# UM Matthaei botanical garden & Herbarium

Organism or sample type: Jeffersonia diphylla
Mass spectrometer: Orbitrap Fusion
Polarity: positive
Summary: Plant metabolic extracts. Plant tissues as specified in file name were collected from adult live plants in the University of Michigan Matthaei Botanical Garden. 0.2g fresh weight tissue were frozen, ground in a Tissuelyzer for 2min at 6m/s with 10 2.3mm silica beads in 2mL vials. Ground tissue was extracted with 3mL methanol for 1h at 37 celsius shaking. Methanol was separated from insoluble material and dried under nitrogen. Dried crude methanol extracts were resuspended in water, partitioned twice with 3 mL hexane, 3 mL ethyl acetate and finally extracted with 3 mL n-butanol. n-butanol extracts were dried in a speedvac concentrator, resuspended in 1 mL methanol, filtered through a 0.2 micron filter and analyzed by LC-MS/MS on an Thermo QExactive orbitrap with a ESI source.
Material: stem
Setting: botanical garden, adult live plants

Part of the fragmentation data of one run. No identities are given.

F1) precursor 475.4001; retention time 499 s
# Mass|Relative
57.0706|2
153.0034|17
155.0193|17
171.0140|100
194.0303|6
221.1023|3
223.1179|15
239.1126|38
391.3051|27
407.3006|3
457.3929|6
475.4008|60

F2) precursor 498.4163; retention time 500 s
# Mass|Relative
137.0083|3
153.0034|18
155.0191|18
171.0140|100
194.0302|5
221.1024|6
223.1181|14
239.1130|33
391.3059|21
407.3006|3
457.3892|2
475.4000|31

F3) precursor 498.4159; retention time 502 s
# Mass|Relative
137.0087|3
153.0035|17
155.0191|18
171.0141|100
194.0302|5
221.1025|7
223.1181|14
239.1130|32
391.3059|21
407.3007|3
457.3898|3
475.4001|32

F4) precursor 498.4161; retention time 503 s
# Mass|Relative
137.0085|3
153.0034|18
155.0191|17
171.0140|100
194.0302|5
221.1024|7
223.1181|14
239.1130|35
391.3058|22
407.3013|3
457.3891|2
475.4000|35

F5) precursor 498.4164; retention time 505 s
# Mass|Relative
137.0083|2
153.0034|18
155.0191|18
171.0140|100
194.0302|5
221.1025|7
223.1181|14
239.1130|33
262.1291|2
391.3058|22
407.3009|3
457.3872|2
475.4001|34

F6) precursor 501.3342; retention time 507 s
# Mass|Relative
135.0806|3
184.0642|2
190.0648|4
193.0699|4
199.0689|7
199.0876|2
212.0961|4
221.1011|4
227.1011|17
264.1377|100
265.1403|2
273.1429|26
285.1527|4

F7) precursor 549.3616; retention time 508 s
# Mass|Relative
59.0500|6
75.0448|2
131.1067|5
163.0727|37
177.0884|97
179.1042|10
193.1201|9
207.0990|100
209.1146|10
223.1302|51
239.1251|25
251.1251|4
253.1407|91
255.1566|3
269.1357|18
283.1222|2
283.1515|13
285.1661|3
299.1840|3
315.1770|16
325.1967|3
337.2002|2
369.2231|4

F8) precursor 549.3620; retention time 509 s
# Mass|Relative
59.0499|6
131.1068|4
163.0725|32
177.0883|94
179.1056|11
193.1199|10
194.1294|2
207.0990|100
209.1138|11
223.1302|45
239.1249|28
251.1228|5
253.1156|5
253.1408|80
269.1357|17
283.1517|13
315.1771|12
325.1998|4
369.2248|4
390.1574|3

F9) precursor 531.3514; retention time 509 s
# Mass|Relative
59.0499|4
131.1066|5
177.0885|100
193.1197|23
207.0990|42
223.1302|48
253.1407|35
299.1828|4

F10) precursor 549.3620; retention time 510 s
# Mass|Relative
59.0501|3
82.9154|3
131.1069|5
153.1485|3
163.0728|29
177.0884|100
179.1044|8
193.1192|15
206.8253|2
207.0990|97
209.1148|8
223.1302|44
239.1253|22
251.1245|3
253.1408|71
253.2562|2
255.1592|2
269.1352|14
271.1066|3
283.1507|14
293.1703|4
315.1778|18
333.7509|3
333.7882|8
333.8265|3
333.8469|3
369.2244|6

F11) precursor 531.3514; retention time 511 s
# Mass|Relative
59.0499|5
131.1068|4
177.0885|100
193.1198|23
207.0991|43
223.1303|48
253.1408|36
299.1825|3
333.7737|3

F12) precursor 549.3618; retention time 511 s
# Mass|Relative
59.0501|3
131.1069|5
151.0138|3
163.0728|38
177.0886|100
179.1044|8
193.1199|10
207.0992|100
209.1147|9
223.1303|37
239.1252|24
253.1408|81
255.1569|3
269.1351|17
283.1510|15
315.1779|17
333.7594|6
333.8011|9
355.2091|4
369.2236|6
385.0889|3
425.0697|3

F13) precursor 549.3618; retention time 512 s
# Mass|Relative
50.0235|2
59.0500|5
131.1070|6
163.0727|34
177.0652|3
177.0885|93
179.1043|12
193.1196|12
207.0990|100
209.1152|11
223.1303|52
239.1254|26
251.1258|5
253.1407|85
255.1579|3
260.3241|3
269.1357|14
271.1187|3
283.1511|10
315.1777|12
325.1991|3
333.7834|12
369.2236|7

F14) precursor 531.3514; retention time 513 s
# Mass|Relative
59.0499|4
131.1068|3
177.0885|100
193.1198|21
207.0991|41
223.1303|48
253.1406|31
299.1850|3
333.7951|4

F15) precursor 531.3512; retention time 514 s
# Mass|Relative
59.0499|4
131.1068|4
177.0884|100
193.1199|22
207.0989|38
223.1083|2
223.1303|45
253.1406|35
299.1812|2
333.8014|5

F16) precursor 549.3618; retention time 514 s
# Mass|Relative
59.0498|3
70.9163|3
131.1070|7
145.1413|3
163.0724|36
177.0884|98
179.1047|8
193.1206|7
207.0991|100
209.1145|11
223.1302|57
239.1248|26
253.1408|76
255.1571|4
269.1355|18
283.1512|14
315.1806|15
333.7807|11
333.8207|4
333.8447|4
369.2236|6

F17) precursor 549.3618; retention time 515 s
# Mass|Relative
59.0500|4
71.0938|3
112.9514|4
131.1068|6
139.1251|4
163.0726|44
177.0884|94
179.1041|12
193.1200|13
207.0990|100
209.1152|5
223.1307|46
239.1255|28
253.1408|90
269.1364|20
283.1515|15
297.1649|5
315.1774|9
326.1154|4
333.7676|10
333.8111|12
335.2682|4
338.1375|5
369.2253|5

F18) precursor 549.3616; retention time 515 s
# Mass|Relative
163.0729|33
177.0885|98
179.1045|11
192.1641|5
193.1183|8
207.0990|100
209.1144|13
223.1302|48
239.1251|19
253.1410|88
269.1354|22
283.1504|12
315.1786|9
333.7473|8
333.7857|7
369.2245|10

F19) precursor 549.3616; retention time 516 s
# Mass|Relative
54.0695|3
121.9282|4
131.1069|6
163.0729|33
177.0884|81
179.1041|8
193.1193|9
207.0990|100
209.1144|11
223.1297|38
239.1256|20
251.1234|5
253.1407|70
269.1358|16
283.1511|8
315.1772|11
333.7873|18
369.2236|7

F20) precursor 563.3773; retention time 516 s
# Mass|Relative
59.0499|3
131.1067|4
177.0884|100
193.1199|12
207.0989|100
223.1082|3
223.1302|52
251.1259|4
253.1408|71
283.1513|26
299.1833|5
301.1613|2
329.1931|18
333.7708|4
369.2268|6

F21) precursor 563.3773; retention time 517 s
# Mass|Relative
59.0500|2
131.1069|3
177.0884|92
193.1197|12
207.0990|100
223.1302|55
251.1251|2
253.1407|77
283.1516|26
299.1821|5
329.1933|18
333.7740|5
369.2247|6

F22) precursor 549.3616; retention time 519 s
# Mass|Relative
82.9230|8
163.0604|7
163.0721|33
177.0885|94
179.1039|15
193.1194|10
207.0992|100
223.1306|47
239.1247|19
251.1265|8
253.1414|73
269.1368|22
283.1522|17
315.1770|11
333.7645|25

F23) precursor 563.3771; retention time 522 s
# Mass|Relative
55.9882|2
59.0499|4
131.1069|5
134.1460|3
177.0885|100
193.1202|8
207.0990|98
223.1305|52
232.2328|2
251.1248|4
253.1154|5
253.1409|72
283.1505|25
294.9650|3
297.1699|3
299.1817|6
304.2651|3
329.1933|21
333.7930|11
369.2253|6
421.0211|3

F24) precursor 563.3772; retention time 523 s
# Mass|Relative
63.0217|4
131.1064|4
173.0903|3
177.0883|93
193.1197|11
198.1024|4
207.0990|100
219.0303|3
223.1303|53
253.1408|75
271.8167|4
283.1506|28
284.7694|4
299.1814|6
329.1916|22
333.7820|6
333.8230|8
369.2263|6
